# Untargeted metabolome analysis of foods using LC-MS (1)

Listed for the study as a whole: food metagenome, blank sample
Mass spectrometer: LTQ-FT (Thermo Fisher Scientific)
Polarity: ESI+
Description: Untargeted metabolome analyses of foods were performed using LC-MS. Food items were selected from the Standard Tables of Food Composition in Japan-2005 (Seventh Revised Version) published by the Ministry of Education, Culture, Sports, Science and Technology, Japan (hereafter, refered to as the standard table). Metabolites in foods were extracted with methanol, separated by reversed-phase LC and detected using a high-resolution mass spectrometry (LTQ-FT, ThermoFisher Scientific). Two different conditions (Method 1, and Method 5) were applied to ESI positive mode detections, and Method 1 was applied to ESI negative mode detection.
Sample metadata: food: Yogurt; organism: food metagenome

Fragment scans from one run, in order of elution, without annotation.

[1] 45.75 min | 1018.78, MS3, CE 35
>30% | 943.011 948.824 969.700
10-30% | 906.151 911.098 926.151 964.062 981.053 1003.744
<10% | 912.094

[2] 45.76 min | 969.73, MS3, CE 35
>30% | 926.080
10-30% | 478.429 811.385 887.313 899.583 920.232 927.649 932.198 944.452 954.826

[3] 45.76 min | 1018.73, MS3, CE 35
>30% | 948.610 969.595
10-30% | 841.084 905.108 926.088 942.916 963.769 980.726 1003.657 1006.976

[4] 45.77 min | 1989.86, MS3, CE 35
>30% | 1947.081 1957.825 1958.852 1966.386 1975.793
10-30% | 1800.253 1937.083 1948.467 1983.667 1988.070

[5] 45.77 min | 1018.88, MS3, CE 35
>30% | 969.696
10-30% | 894.106 905.122 926.041 943.079 948.668 981.517 1003.548
<10% | 911.608 975.701

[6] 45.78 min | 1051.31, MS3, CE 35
>30% | 890.699 920.225 967.436 972.023 993.119 1012.586 1013.887 1018.639
10-30% | 723.505 1036.919

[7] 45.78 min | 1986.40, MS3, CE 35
>30% | 1926.855 1977.780 1980.729 1984.187
10-30% | 1872.812 1948.566 1951.524 1962.909 1965.949 1981.589

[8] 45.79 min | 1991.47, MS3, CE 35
>30% | 1881.433 1911.291 1956.696 1975.551
10-30% | 1915.072 1930.140 1942.356 1962.445 1976.363 1977.854

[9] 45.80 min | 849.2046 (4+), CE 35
>30% | 1018.819
10-30% | 969.829
<10% | 341.228 794.633 926.207 1051.166 1993.571

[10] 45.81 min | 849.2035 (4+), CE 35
>30% | 1018.758
10-30% | 969.654 1946.528
<10% | 341.245 788.556 794.635 1019.636 1050.919 1970.807 1996.920

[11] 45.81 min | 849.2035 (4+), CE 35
>30% | 1018.913
<10% | 341.303 969.886 1019.879 1051.286 1996.027

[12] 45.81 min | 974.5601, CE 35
>30% | 647.363 843.417
10-30% | 619.328 629.351 630.316 748.423 956.539
<10% | 534.292 585.325 602.408
